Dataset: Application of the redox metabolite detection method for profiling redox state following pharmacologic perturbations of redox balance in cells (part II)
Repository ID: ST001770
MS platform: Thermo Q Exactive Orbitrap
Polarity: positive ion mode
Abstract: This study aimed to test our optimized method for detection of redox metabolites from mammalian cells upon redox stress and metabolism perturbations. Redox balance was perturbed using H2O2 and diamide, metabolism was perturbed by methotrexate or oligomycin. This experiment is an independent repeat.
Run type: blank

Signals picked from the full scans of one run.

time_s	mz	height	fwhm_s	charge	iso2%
1043	256.263	3.5e4	83	-	-
1043	225.196	3.4e4	105	-	-
1043	550.216	3.1e4	50	-	-
1043	178.130	3.0e4	64	-	-
1043	102.091	2.5e4	18	-	-
1043	206.066	2.5e4	35	-	-
1043	200.938	2.3e4	9	-	-
1043	357.282	2.3e4	20	-	-
1043	107.085	1.9e4	18	-	-
1043	160.181	1.9e4	11	-	-
1045	758.218	3.1e4	15	-	-
1045	183.101	2.9e4	11	-	-
1045	375.936	1.8e4	9	-	-
1047	233.174	2.8e4	28	-	-
1047	224.164	2.8e4	31	-	-
1049	280.162	4.1e4	26	-	-
1049	215.157	3.5e4	129	-	-
1049	180.102	3.4e4	103	-	-
1049	194.154	2.9e4	48	-	-
1049	464.372	2.4e4	31	-	-
1049	159.149	2.4e4	18	-	-
1049	195.138	2.3e4	31	-	-
1049	115.095	2.1e4	11	-	-
1049	124.043	2.0e4	13	-	-
1049	232.169	1.7e4	11	-	-
1051	372.065	3.4e4	118	-	-
1051	173.117	3.0e4	13	-	-
1051	158.081	2.8e4	50	-	-
1051	102.055	2.7e4	15	-	-
1051	217.107	2.7e4	35	-	-
1051	227.175	2.6e4	18	-	-
1051	223.096	2.4e4	22	-	-
1051	157.086	2.4e4	13	-	-
1051	223.180	2.3e4	13	-	-
1051	203.955	2.2e4	9	-	-
1051	84.011	2.2e4	15	-	-
1051	179.063	2.1e4	13	-	-
1051	334.872	1.9e4	13	-	-
1051	620.434	1.8e4	9	-	-
1054	464.143	4.0e4	20	-	-
1054	138.055	3.3e4	74	-	-
1054	177.113	2.5e4	24	-	-
1054	332.998	2.3e4	18	-	-
1054	280.983	2.3e4	9	-	-
1054	107.070	2.2e4	15	-	-
1054	344.227	2.1e4	11	-	-
1054	241.190	2.0e4	24	-	-
1056	193.133	3.6e4	90	-	-
1056	219.971	3.0e4	18	-	-
1056	198.123	3.0e4	68	-	-
1056	262.143	2.8e4	18	-	-
1056	160.181	2.1e4	11	-	-
1056	176.091	1.9e4	13	-	-
1056	127.061	1.8e4	11	-	-
1060	300.904	3.1e4	46	-	-
1060	163.111	2.8e4	15	-	-
1060	200.938	2.7e4	33	-	-
1060	258.928	2.6e4	31	-	-
1060	195.088	2.6e4	53	-	-
1060	123.080	2.6e4	11	-	-
1060	210.196	2.4e4	9	-	-
1060	178.962	2.2e4	24	-	-
1060	298.921	2.2e4	15	-	-
1060	157.097	2.1e4	35	-	-
1062	106.086	3.3e4	33	-	-
1062	132.065	3.1e4	24	-	-
1062	300.201	2.8e4	46	-	-
1062	159.065	2.8e4	33	-	-
1062	157.133	2.7e4	9	-	-
1062	144.174	2.2e4	50	-	-
1062	275.090	2.1e4	22	-	-
1064	259.962	3.5e4	90	-	-
1064	113.060	3.1e4	22	-	-
1064	261.242	3.1e4	110	-	-
1064	238.897	2.3e4	35	-	-
1064	367.295	2.1e4	18	-	-
1067	292.141	3.1e4	11	-	-
1067	178.956	2.9e4	46	-	-
1067	169.086	2.8e4	37	-	-
1067	159.149	2.4e4	11	-	-
1067	73.065	2.3e4	13	-	-
1067	403.304	2.3e4	11	-	-
1067	448.362	2.3e4	15	-	-
1067	107.070	2.2e4	15	-	-
1069	300.644	4.3e4	50	-	-
1069	212.105	4.1e4	15	-	-
1069	98.984	3.8e4	83	-	-
1069	183.101	3.1e4	53	-	-
1069	239.128	2.9e4	33	-	-
1069	100.076	2.8e4	57	-	-
1069	111.055	2.7e4	20	-	-
1069	142.086	2.5e4	11	-	-
1069	157.086	2.3e4	26	-	-
1069	79.021	2.2e4	11	-	-
1069	133.101	2.0e4	9	-	-
1071	215.157	3.0e4	9	-	-
1071	204.226	2.9e4	11	-	-
1071	612.180	2.9e4	55	-	-
1071	261.945	2.7e4	22	-	-
1071	156.102	2.3e4	9	-	-
